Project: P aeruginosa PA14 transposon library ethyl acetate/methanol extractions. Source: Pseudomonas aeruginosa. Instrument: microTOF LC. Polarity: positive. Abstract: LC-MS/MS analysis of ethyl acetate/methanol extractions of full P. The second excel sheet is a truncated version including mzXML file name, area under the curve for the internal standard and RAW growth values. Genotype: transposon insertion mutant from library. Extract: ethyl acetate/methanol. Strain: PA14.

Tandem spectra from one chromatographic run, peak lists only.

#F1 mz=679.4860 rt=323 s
83.049 [974], 85.030 [1538], 97.104 [1154], 111.050 [1948], 111.120 [897], 135.119 [3230], 153.057 [1897], 153.131 [6411], 154.136 [1512], 155.064 [1359], 163.151 [4692], 171.141 [10000], 181.165 [8716], 182.172 [974], 183.070 [897], 199.173 [8999], 217.191 [1436], 218.194 [897], 239.102 [1000], 240.100 [1666], 257.104 [2795], 293.121 [1307]

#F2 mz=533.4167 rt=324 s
81.074 [1058], 97.065 [831], 119.094 [1436], 121.104 [881], 125.096 [1360], 135.122 [3074], 137.136 [2720], 139.154 [1058], 141.128 [831], 153.130 [10000], 154.134 [1713], 155.143 [1360], 161.135 [5288], 163.153 [2544], 171.143 [3047], 172.147 [2267], 175.061 [932], 179.149 [1965], 180.147 [781], 181.159 [3401], 182.166 [1385], 270.170 [856]

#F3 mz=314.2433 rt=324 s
146.063 [3205], 147.076 [1492], 162.054 [1492], 169.091 [1492], 172.080 [3869], 175.065 [10000], 183.070 [1381], 186.059 [5471], 187.053 [1436], 188.076 [7181], 190.034 [1050], 202.091 [1270], 214.098 [1105], 228.096 [1713], 253.173 [1270], 272.231 [1381], 296.338 [1381], 297.211 [1381], 299.082 [1105], 309.803 [1160], 312.208 [4751]

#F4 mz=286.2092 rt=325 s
91.057 [1137], 130.122 [1099], 132.045 [1326], 134.056 [1364], 146.066 [2879], 147.068 [2653], 160.080 [1061], 172.071 [1212], 174.059 [3069], 175.068 [6480], 176.076 [3183], 186.061 [5040], 187.058 [1667], 188.074 [10000], 189.082 [2954], 200.079 [2274], 201.089 [1061], 211.106 [1099], 212.136 [1326], 216.099 [1137], 228.067 [1212], 268.166 [1061]

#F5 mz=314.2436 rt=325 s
139.023 [3922], 146.078 [2255], 147.076 [2255], 158.062 [2157], 159.066 [5686], 172.080 [1961], 174.059 [2353], 175.066 [10000], 176.072 [8531], 184.089 [1961], 186.060 [6278], 188.075 [5000], 189.078 [2451], 202.091 [2843], 213.074 [3237], 260.230 [1863], 272.223 [2941], 296.330 [1667], 312.206 [5882]

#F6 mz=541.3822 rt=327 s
129.055 [1925], 135.120 [1428], 193.104 [1863], 209.082 [1677], 210.097 [1552], 211.134 [3415], 212.094 [1925], 225.145 [4845], 233.129 [1739], 245.104 [1677], 260.168 [1490], 288.192 [1615], 357.199 [5155], 358.185 [1552], 371.205 [5776], 372.202 [2174], 372.291 [2112], 395.282 [10000], 396.284 [3539], 397.295 [1863], 483.751 [2981], 498.299 [1925]

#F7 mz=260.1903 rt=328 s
146.054 [840], 147.077 [1416], 159.073 [1106], 173.076 [1372], 175.069 [10000], 176.076 [1991], 186.065 [1637], 188.079 [1593], 189.081 [1637]

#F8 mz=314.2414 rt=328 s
100.039 [1366], 146.070 [2112], 148.041 [2236], 160.080 [1802], 172.088 [1366], 175.069 [4285], 176.074 [3976], 186.058 [10000], 188.076 [2671], 189.086 [1304], 199.062 [1863], 210.088 [2298], 212.070 [1180], 214.089 [1615], 226.107 [1802], 245.114 [1676], 268.207 [1739], 296.321 [3230], 312.191 [994]

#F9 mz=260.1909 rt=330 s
133.061 [1565], 146.062 [1429], 147.070 [4150], 162.062 [1565], 173.084 [2313], 175.064 [10000], 176.074 [1292], 178.859 [2041], 186.095 [1633], 188.077 [5101], 189.073 [1565], 190.086 [1973], 200.066 [1701], 217.083 [1973], 218.080 [1292]

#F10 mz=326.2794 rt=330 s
146.031 [4103], 159.070 [5577], 160.075 [5263], 168.081 [2632], 172.075 [6210], 173.084 [2000], 175.069 [3052], 180.046 [2737], 184.082 [10000], 185.092 [6313], 186.096 [4947], 191.037 [4317], 198.096 [2632], 203.097 [2632], 210.106 [2420], 213.082 [2210], 227.105 [2737], 228.163 [3368], 230.112 [3052], 259.068 [2420], 291.142 [3893], 324.235 [6000]

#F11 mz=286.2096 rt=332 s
144.050 [1029], 145.062 [771], 146.062 [2186], 147.065 [1061], 158.065 [1318], 160.072 [1029], 172.079 [900], 175.068 [4726], 176.071 [771], 186.058 [10000], 187.064 [2026], 188.073 [4146], 189.086 [868], 198.101 [868], 201.080 [1061], 202.092 [804], 204.061 [836], 227.739 [1447], 244.176 [836], 257.143 [804], 270.236 [868], 284.330 [1222]

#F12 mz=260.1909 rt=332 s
91.063 [1616], 175.067 [10000], 176.069 [1436], 186.057 [1317], 188.075 [2454], 189.077 [1496], 190.051 [2036], 200.083 [1257], 203.097 [1676], 258.170 [778]

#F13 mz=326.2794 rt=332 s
145.047 [3402], 146.039 [2577], 153.022 [2062], 159.072 [4226], 160.075 [4845], 172.084 [5257], 173.042 [2474], 174.092 [2577], 184.077 [10000], 185.086 [8657], 186.091 [2680], 197.083 [2886], 198.105 [2164], 203.088 [2268], 209.128 [2062], 222.108 [2988], 227.104 [2474], 245.113 [2164], 271.135 [4740], 273.135 [4328]

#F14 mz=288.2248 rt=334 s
146.062 [716], 159.065 [1433], 161.049 [659], 163.053 [860], 172.071 [774], 174.067 [831], 175.066 [6563], 176.069 [1748], 177.082 [688], 181.125 [716], 182.096 [975], 183.069 [1605], 184.080 [688], 186.061 [7280], 187.070 [802], 188.070 [6678], 189.081 [1003], 200.075 [889], 201.086 [860], 202.085 [1404], 216.099 [573], 286.188 [10000]

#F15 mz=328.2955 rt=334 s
81.005 [909], 102.974 [870], 146.039 [870], 159.074 [2293], 172.082 [2688], 175.061 [1305], 184.080 [2213], 185.076 [1700], 191.028 [870], 203.070 [949], 245.104 [1265], 247.054 [1225], 253.142 [870], 263.127 [830], 271.128 [2925], 284.202 [909], 289.123 [1344], 326.252 [10000]

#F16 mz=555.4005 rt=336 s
169.053 [938], 187.058 [1898], 199.175 [692], 211.134 [7726], 219.146 [781], 237.147 [1049], 263.127 [759], 286.184 [1384], 313.095 [1205], 357.192 [8752], 358.197 [2188], 383.210 [2299], 385.228 [1741], 407.280 [5962], 408.280 [2679], 409.295 [10000], 410.307 [1540], 411.225 [804], 449.283 [849], 451.241 [737], 494.961 [804], 553.333 [7321]

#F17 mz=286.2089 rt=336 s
144.043 [1058], 146.065 [3414], 147.074 [2164], 159.071 [1394], 162.062 [913], 171.069 [1394], 172.083 [1298], 174.058 [2212], 175.069 [10000], 175.922 [1442], 176.074 [962], 184.083 [1923], 186.061 [5382], 188.074 [6924], 189.086 [1538], 200.081 [1827], 202.084 [1875], 214.080 [1153], 221.132 [1586], 242.163 [1250], 257.144 [1538], 284.331 [1202]

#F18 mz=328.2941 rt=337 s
85.036 [623], 130.071 [918], 158.078 [1409], 159.072 [5345], 160.096 [1049], 169.083 [623], 172.074 [2818], 173.091 [1507], 184.078 [4981], 185.086 [5506], 186.100 [1770], 198.096 [1016], 199.094 [983], 206.033 [983], 209.091 [787], 211.106 [688], 213.083 [787], 216.080 [688], 227.134 [754], 245.079 [1573], 263.127 [1540], 326.252 [10000]

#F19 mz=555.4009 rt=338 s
169.052 [680], 187.053 [945], 211.136 [6938], 212.135 [605], 239.167 [1777], 240.173 [586], 254.147 [680], 260.168 [586], 286.175 [624], 327.102 [699], 335.128 [643], 357.192 [8676], 358.190 [1077], 383.214 [794], 385.219 [1871], 408.773 [680], 409.294 [10000], 410.303 [2287], 411.302 [870], 535.331 [737], 538.347 [907], 553.331 [1607]

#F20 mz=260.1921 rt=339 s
146.070 [2872], 147.068 [4361], 158.065 [5425], 159.070 [4361], 174.058 [3406], 175.067 [10000], 176.082 [2128], 185.050 [3192], 186.057 [2872], 187.049 [2872], 188.081 [2021], 204.116 [2340], 244.166 [2021]

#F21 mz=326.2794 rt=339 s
100.026 [2039], 144.043 [2912], 146.031 [2523], 159.074 [8057], 170.095 [3590], 171.042 [2523], 172.077 [9901], 173.084 [6018], 182.069 [2523], 184.074 [10000], 185.082 [8248], 186.085 [2815], 190.037 [4852], 192.043 [3300], 195.004 [2815], 203.052 [2039], 213.083 [3883], 245.024 [3396], 245.114 [3106], 268.865 [2329], 273.142 [1359], 300.251 [2815]

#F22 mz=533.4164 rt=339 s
81.069 [545], 84.092 [412], 93.073 [913], 95.089 [781], 97.106 [972], 107.095 [545], 109.105 [928], 111.085 [839], 121.105 [707], 129.095 [501], 135.119 [2991], 136.122 [515], 153.131 [10000], 154.136 [928], 163.150 [6040], 164.162 [1060], 171.140 [3711], 181.163 [6567], 182.164 [751], 199.171 [3020], 200.177 [663], 307.115 [398]

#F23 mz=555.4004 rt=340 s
169.052 [893], 187.059 [893], 211.137 [6588], 239.165 [3971], 245.953 [733], 257.195 [606], 267.154 [638], 270.188 [574], 313.096 [781], 319.823 [638], 357.196 [7687], 358.194 [2328], 385.229 [2073], 409.296 [10000], 410.293 [1547], 411.204 [558], 413.222 [574], 437.235 [749], 439.231 [781], 444.043 [622], 467.270 [590], 553.334 [542]

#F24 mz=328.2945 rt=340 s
97.072 [2085], 116.991 [2917], 143.005 [1667], 159.069 [10000], 162.062 [1528], 172.083 [3819], 173.093 [2153], 174.042 [2085], 175.061 [1597], 184.076 [2779], 185.131 [2222], 201.077 [2709], 203.053 [2848], 213.111 [2153], 221.113 [1737], 227.091 [2431], 245.114 [1806], 248.107 [1597], 255.129 [1597], 256.153 [2222], 291.157 [3752], 326.255 [8055]

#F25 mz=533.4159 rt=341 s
71.049 [366], 83.090 [640], 85.100 [343], 87.079 [480], 95.091 [651], 97.070 [1074], 111.115 [537], 125.096 [446], 135.122 [1554], 153.131 [10000], 154.135 [1223], 161.130 [400], 163.153 [4033], 164.155 [1703], 171.141 [3074], 172.152 [366], 181.164 [4434], 182.168 [743], 199.173 [3887], 200.174 [343], 300.948 [400], 531.387 [571]

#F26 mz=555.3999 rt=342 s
169.054 [722], 187.061 [2004], 211.134 [10000], 239.165 [3432], 294.186 [509], 305.142 [887], 313.095 [624], 314.115 [493], 327.103 [509], 330.107 [493], 352.766 [805], 357.191 [6766], 358.197 [1676], 368.183 [493], 385.221 [1938], 386.210 [542], 409.296 [7848], 410.303 [3202], 413.207 [739], 465.247 [722], 535.350 [509], 537.338 [772]

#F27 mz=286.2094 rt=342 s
94.068 [1120], 130.074 [1441], 132.085 [1000], 144.036 [1040], 146.065 [3042], 147.069 [1120], 158.060 [1601], 159.066 [1240], 170.115 [1120], 172.080 [1080], 174.059 [1961], 175.070 [8724], 176.072 [1480], 177.074 [1080], 183.078 [1240], 184.079 [961], 186.058 [10000], 187.058 [1281], 188.075 [2961], 192.069 [1080], 198.095 [1080], 202.086 [1040]

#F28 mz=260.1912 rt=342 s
70.029 [1215], 146.062 [1170], 147.066 [1080], 172.088 [945], 175.068 [10000], 176.071 [3017], 186.049 [1080], 188.082 [3287], 214.136 [1215], 244.167 [1035]

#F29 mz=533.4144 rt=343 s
69.078 [450], 83.090 [1967], 85.104 [517], 95.091 [800], 97.065 [733], 97.109 [1283], 101.068 [467], 107.089 [733], 111.123 [733], 119.093 [517], 135.122 [2983], 136.123 [533], 153.130 [8735], 154.135 [1383], 163.152 [9868], 164.154 [1367], 171.144 [4282], 181.163 [10000], 182.174 [1067], 185.163 [483], 199.171 [5498], 449.270 [800]

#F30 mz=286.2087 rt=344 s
129.041 [1354], 144.051 [1076], 146.062 [3707], 147.065 [3308], 159.073 [1713], 160.072 [1713], 166.071 [916], 170.103 [1156], 174.055 [1076], 175.064 [5738], 186.059 [10000], 187.064 [1514], 188.072 [2312], 200.078 [1315], 202.090 [1036], 212.079 [1156], 215.088 [1395], 217.243 [1156], 227.143 [1793], 244.134 [1275], 261.166 [996], 284.195 [1076]

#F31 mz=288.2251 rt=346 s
146.073 [985], 147.067 [2690], 148.079 [1099], 159.078 [1326], 160.072 [1250], 162.057 [1174], 168.089 [1288], 175.065 [9242], 176.076 [2651], 184.077 [1136], 186.058 [10000], 187.066 [2008], 188.076 [2121], 190.087 [1023], 198.096 [1136], 200.071 [1440], 201.104 [1174], 202.094 [1440], 204.125 [1440], 226.136 [985], 248.137 [1212], 286.186 [9089]

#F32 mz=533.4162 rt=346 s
83.089 [941], 93.075 [545], 97.074 [967], 107.089 [876], 109.106 [526], 111.082 [668], 115.078 [876], 121.105 [558], 125.103 [376], 135.121 [3257], 136.120 [402], 139.147 [435], 153.131 [10000], 154.129 [506], 163.151 [6309], 164.156 [565], 171.143 [5806], 181.163 [8999], 182.165 [1415], 183.173 [311], 199.171 [7075], 200.179 [1031]

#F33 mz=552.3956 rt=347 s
128.983 [445], 129.059 [460], 153.125 [920], 163.155 [549], 167.082 [445], 169.054 [2360], 181.162 [757], 185.024 [504], 187.048 [475], 193.122 [564], 199.178 [623], 211.133 [4451], 213.120 [445], 239.165 [2344], 240.169 [579], 357.193 [7715], 358.194 [519], 385.222 [1721], 409.176 [490], 409.295 [10000], 410.298 [1854], 541.810 [549]

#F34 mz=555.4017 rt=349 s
159.066 [389], 169.052 [1135], 187.065 [1323], 211.137 [4748], 239.162 [1954], 268.180 [620], 286.178 [410], 311.207 [389], 341.095 [357], 357.193 [6421], 358.195 [998], 385.222 [1313], 386.225 [662], 409.294 [10000], 410.298 [2994], 411.311 [599], 443.277 [389], 457.357 [357], 498.100 [357], 534.020 [483], 552.022 [515], 553.353 [347]

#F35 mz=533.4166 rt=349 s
69.074 [2094], 83.090 [772], 93.076 [915], 97.097 [752], 98.104 [772], 107.090 [1890], 109.103 [1951], 111.120 [894], 115.082 [651], 121.105 [732], 125.097 [813], 135.120 [3660], 153.130 [10000], 154.133 [752], 163.152 [7319], 164.155 [2114], 171.140 [5142], 181.163 [9839], 182.168 [1077], 199.172 [6665], 200.174 [1342], 260.161 [671]

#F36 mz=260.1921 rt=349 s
104.050 [1984], 130.071 [2313], 135.120 [2231], 146.063 [1818], 147.075 [2561], 163.062 [1652], 175.065 [10000], 176.074 [3635], 186.057 [4048], 187.102 [1984], 188.076 [3305], 200.082 [1818], 258.161 [1322]

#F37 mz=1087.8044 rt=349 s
171.136 [351], 217.183 [609], 277.112 [682], 357.188 [572], 385.223 [793], 391.170 [682], 397.359 [351], 409.290 [1107], 430.381 [351], 451.311 [388], 481.259 [351], 555.357 [10000], 556.354 [2896], 556.791 [461], 557.371 [461], 558.345 [664], 561.361 [443], 568.740 [351], 659.228 [369], 679.329 [351], 797.989 [461]

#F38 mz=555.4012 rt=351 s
123.122 [1106], 126.161 [1960], 169.050 [4670], 185.128 [1307], 209.193 [1507], 211.136 [3416], 239.164 [1206], 240.130 [1909], 249.203 [1909], 270.191 [2010], 273.126 [1307], 344.305 [1607], 357.190 [6884], 358.201 [5073], 359.139 [1256], 385.224 [1960], 386.250 [1256], 409.295 [10000], 410.301 [4473], 469.295 [1607], 495.401 [1256], 512.342 [1406]

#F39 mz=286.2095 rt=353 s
134.056 [1007], 137.069 [1180], 142.061 [1041], 146.067 [1909], 148.080 [1041], 159.068 [2049], 172.077 [1944], 173.076 [1389], 175.066 [10000], 176.078 [1389], 184.080 [2916], 186.060 [6872], 188.078 [1666], 189.078 [1389], 200.077 [3540], 202.079 [1111], 219.108 [1041], 222.851 [1563], 228.154 [1111], 230.035 [1111], 236.146 [1146], 284.176 [1701]

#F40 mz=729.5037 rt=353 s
87.046 [1256], 196.047 [1708], 205.047 [1105], 211.138 [1155], 221.037 [1758], 239.166 [3719], 259.182 [1659], 272.084 [1256], 315.110 [6481], 316.111 [1558], 333.118 [2563], 334.138 [1105], 345.181 [1457], 391.158 [1206], 413.246 [2010], 437.329 [10000], 438.331 [4772], 531.283 [4120], 532.285 [1306], 583.387 [2060], 685.436 [3015], 686.449 [1959]

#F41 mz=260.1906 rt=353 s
146.070 [2825], 147.069 [1908], 162.054 [2825], 175.068 [10000], 186.070 [1221], 188.080 [3207], 189.083 [1374], 216.934 [1527], 245.174 [1603], 258.169 [1603]

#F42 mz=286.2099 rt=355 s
130.071 [975], 146.066 [5704], 147.070 [1268], 148.064 [1024], 159.071 [2194], 162.054 [1463], 167.074 [975], 172.088 [3267], 175.065 [9556], 186.060 [10000], 187.065 [2389], 188.079 [5025], 190.069 [1220], 200.074 [1024], 201.073 [1560], 202.093 [3024], 214.079 [2244], 230.102 [1463], 237.146 [1220], 244.167 [1317], 270.205 [1220], 271.180 [1024]

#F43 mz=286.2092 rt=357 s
81.074 [1186], 130.064 [833], 146.062 [2821], 147.073 [2629], 156.073 [898], 158.062 [1314], 159.073 [2020], 174.058 [1603], 175.064 [10000], 176.074 [2500], 184.083 [1314], 186.061 [8081], 187.063 [2117], 188.070 [1122], 193.096 [994], 198.097 [1795], 200.082 [994], 201.086 [1571], 232.218 [866], 241.149 [898], 283.204 [1539], 284.202 [866]

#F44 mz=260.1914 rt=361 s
146.065 [3517], 147.077 [2069], 158.070 [2551], 160.072 [1655], 162.070 [1587], 172.079 [2138], 174.058 [1310], 175.066 [10000], 176.085 [1310], 177.065 [1793], 188.070 [1380], 258.163 [2069]

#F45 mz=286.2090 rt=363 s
130.064 [1000], 132.041 [870], 146.060 [2261], 147.070 [1913], 158.066 [1044], 159.065 [1740], 160.088 [1000], 171.069 [1522], 172.088 [1087], 175.061 [9825], 184.080 [870], 186.059 [10000], 187.064 [913], 188.069 [5045], 189.074 [1478], 198.093 [2131], 229.127 [1652], 270.194 [1566]

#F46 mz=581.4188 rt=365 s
83.090 [1476], 169.040 [3354], 179.141 [3087], 182.182 [2752], 187.058 [1275], 239.164 [4696], 240.159 [2886], 260.158 [1476], 272.210 [1677], 282.325 [1745], 287.187 [1275], 296.223 [1409], 324.135 [1677], 324.250 [1745], 385.223 [5836], 386.226 [5702], 435.310 [10000], 436.318 [2618], 437.333 [1610], 563.367 [2281], 564.372 [1342], 578.481 [3087]

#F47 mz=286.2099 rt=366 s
74.065 [765], 147.073 [1970], 148.080 [735], 159.071 [1088], 172.080 [883], 175.066 [6558], 176.083 [1059], 183.070 [735], 186.059 [10000], 187.067 [559], 188.072 [1382], 189.077 [647], 198.115 [647], 199.787 [794], 200.080 [853], 202.091 [588], 213.102 [1088], 214.084 [618], 263.800 [706], 282.197 [618], 284.170 [676]

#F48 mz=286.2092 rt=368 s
116.048 [1395], 133.054 [1442], 135.150 [1534], 146.064 [2046], 147.069 [1674], 149.058 [1767], 158.070 [1721], 159.071 [1953], 169.057 [1395], 172.079 [1163], 175.068 [6742], 179.064 [1721], 184.090 [1349], 186.058 [10000], 187.055 [1255], 187.960 [1116], 188.077 [2186], 189.077 [1255], 200.099 [1861], 201.086 [2605], 216.098 [1255], 284.194 [2558]

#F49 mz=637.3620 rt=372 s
141.068 [803], 147.121 [1118], 159.086 [768], 163.013 [698], 175.020 [559], 189.169 [524], 227.051 [687], 239.050 [815], 254.991 [477], 320.941 [454], 337.028 [4761], 338.027 [640], 393.089 [3899], 394.095 [885], 396.077 [698], 469.126 [1083], 525.183 [3469], 526.179 [1293], 581.246 [10000], 582.250 [3330], 583.250 [1024], 597.865 [512]

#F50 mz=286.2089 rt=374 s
81.074 [1623], 97.065 [2401], 146.066 [1818], 158.079 [2012], 159.071 [3765], 175.066 [10000], 176.070 [1883], 183.069 [2078], 186.060 [7075], 188.075 [6233], 189.086 [2272], 198.096 [1558], 200.088 [1558], 202.081 [1948], 216.114 [2401], 228.105 [1753], 230.150 [2078], 258.146 [1818], 268.186 [1753], 272.216 [3312], 273.212 [1688], 284.337 [1688]

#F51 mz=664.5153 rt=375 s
287.186 [600], 307.105 [600], 314.329 [685], 327.075 [771], 383.152 [3257], 384.162 [1057], 391.258 [1057], 401.448 [857], 434.902 [800], 439.210 [5342], 440.214 [1515], 490.800 [714], 495.264 [10000], 496.270 [3828], 513.135 [543], 551.325 [3628], 552.339 [2172], 553.346 [1229], 554.331 [657], 597.320 [657], 607.411 [714], 608.440 [657]

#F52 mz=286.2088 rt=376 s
146.065 [2457], 147.081 [2118], 159.073 [4575], 175.064 [8898], 176.071 [3305], 177.090 [1780], 184.080 [1610], 186.058 [10000], 187.049 [3134], 188.077 [3134], 189.077 [1949], 199.057 [2626], 214.089 [2288], 258.203 [2880], 261.197 [2034], 273.210 [1780], 284.331 [1695]

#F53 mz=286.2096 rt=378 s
81.074 [1240], 159.082 [1120], 163.103 [1399], 170.062 [760], 172.080 [999], 175.068 [10000], 184.071 [1720], 186.056 [3040], 187.065 [1160], 198.093 [1399], 201.068 [1080], 256.235 [1320], 257.185 [1520], 258.188 [760], 272.189 [880], 273.222 [760], 284.326 [920]

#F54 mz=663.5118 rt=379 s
288.192 [638], 307.100 [812], 327.085 [609], 364.206 [754], 378.417 [724], 383.152 [2174], 384.128 [928], 409.238 [609], 439.205 [9448], 440.213 [638], 454.445 [551], 468.453 [667], 495.266 [10000], 496.277 [2203], 551.330 [5479], 552.336 [1768], 553.356 [986], 607.392 [3884], 608.376 [1594], 661.497 [667]

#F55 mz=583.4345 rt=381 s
109.097 [2586], 113.101 [2759], 159.074 [2414], 161.098 [1725], 169.051 [5172], 170.054 [1811], 187.064 [3966], 239.164 [6381], 266.176 [2414], 286.189 [4914], 296.211 [2673], 298.223 [4052], 301.221 [2759], 327.222 [4914], 328.245 [1983], 339.284 [3277], 381.274 [2931], 385.227 [10000], 386.242 [3708], 412.223 [2069], 437.330 [9055], 513.381 [1725]

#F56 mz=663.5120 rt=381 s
307.105 [974], 315.982 [618], 363.173 [618], 383.145 [3933], 384.155 [468], 384.392 [618], 439.210 [2434], 440.214 [861], 495.266 [10000], 496.274 [1666], 497.282 [731], 498.281 [524], 537.059 [674], 551.331 [4663], 552.334 [1367], 553.329 [1030], 559.793 [562], 607.392 [2003], 608.402 [2266], 609.403 [599], 622.443 [731], 661.494 [1293]

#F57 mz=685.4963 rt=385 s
161.138 [6582], 168.015 [5121], 172.105 [5121], 192.140 [7802], 211.096 [6341], 251.098 [5365], 262.156 [9753], 296.113 [10000], 327.218 [6099], 381.311 [9269], 383.156 [5365], 411.407 [5610], 496.267 [6582], 525.496 [6099], 547.464 [5852], 552.327 [4876], 553.308 [5610], 609.391 [6830], 629.987 [5610], 664.476 [5365], 666.499 [6341], 681.548 [5121]

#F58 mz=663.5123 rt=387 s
277.950 [539], 291.012 [619], 293.012 [599], 327.082 [1757], 328.083 [898], 333.986 [778], 342.273 [659], 383.147 [3672], 384.157 [1058], 439.206 [5728], 440.203 [2235], 495.268 [10000], 496.271 [4431], 497.268 [938], 551.332 [8843], 552.336 [3333], 554.031 [699], 607.393 [4832], 608.416 [998], 609.411 [619], 629.315 [858], 661.476 [1876]

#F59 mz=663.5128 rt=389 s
251.055 [388], 301.014 [400], 307.023 [801], 327.087 [874], 328.089 [643], 383.148 [3787], 384.147 [656], 439.208 [6250], 440.215 [2451], 441.200 [522], 469.350 [473], 471.549 [413], 479.248 [486], 495.272 [10000], 496.275 [1942], 497.270 [668], 521.472 [413], 551.333 [7222], 552.341 [3130], 607.402 [2002], 608.390 [886], 661.489 [510]

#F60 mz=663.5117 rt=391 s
161.130 [615], 226.952 [484], 233.928 [428], 306.257 [447], 327.083 [2328], 327.184 [447], 333.998 [559], 383.143 [2737], 384.148 [764], 385.168 [428], 415.179 [466], 439.203 [8062], 440.216 [1658], 441.233 [782], 495.269 [10000], 496.267 [3315], 513.280 [559], 551.331 [7319], 552.335 [3315], 607.397 [3223], 608.399 [1750], 643.531 [466]

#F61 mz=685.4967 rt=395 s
288.202 [4168], 298.915 [5000], 327.236 [5000], 328.232 [4500], 363.293 [4333], 378.899 [4168], 439.194 [10000], 440.181 [4001], 441.198 [5835], 451.229 [3333], 496.279 [4835], 497.281 [4168], 553.347 [2667], 609.405 [6667], 666.464 [3333]

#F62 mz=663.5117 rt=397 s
251.047 [581], 272.304 [464], 307.112 [380], 327.078 [1658], 328.087 [549], 383.146 [3293], 384.142 [1193], 439.205 [6196], 440.206 [1785], 441.198 [253], 464.871 [264], 495.265 [10000], 496.275 [2661], 499.323 [380], 509.444 [412], 534.196 [464], 551.331 [5859], 552.338 [1996], 605.980 [306], 607.391 [3284], 608.394 [697], 632.275 [285]

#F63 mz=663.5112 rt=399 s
251.048 [866], 307.117 [1037], 327.079 [1320], 328.089 [624], 383.146 [2588], 384.137 [654], 385.142 [393], 439.203 [5894], 440.209 [1460], 458.204 [332], 491.733 [352], 493.499 [383], 495.272 [10000], 496.272 [3474], 497.286 [463], 512.731 [534], 551.329 [6968], 552.328 [2517], 553.341 [695], 607.390 [3484], 608.398 [1782], 609.399 [332]
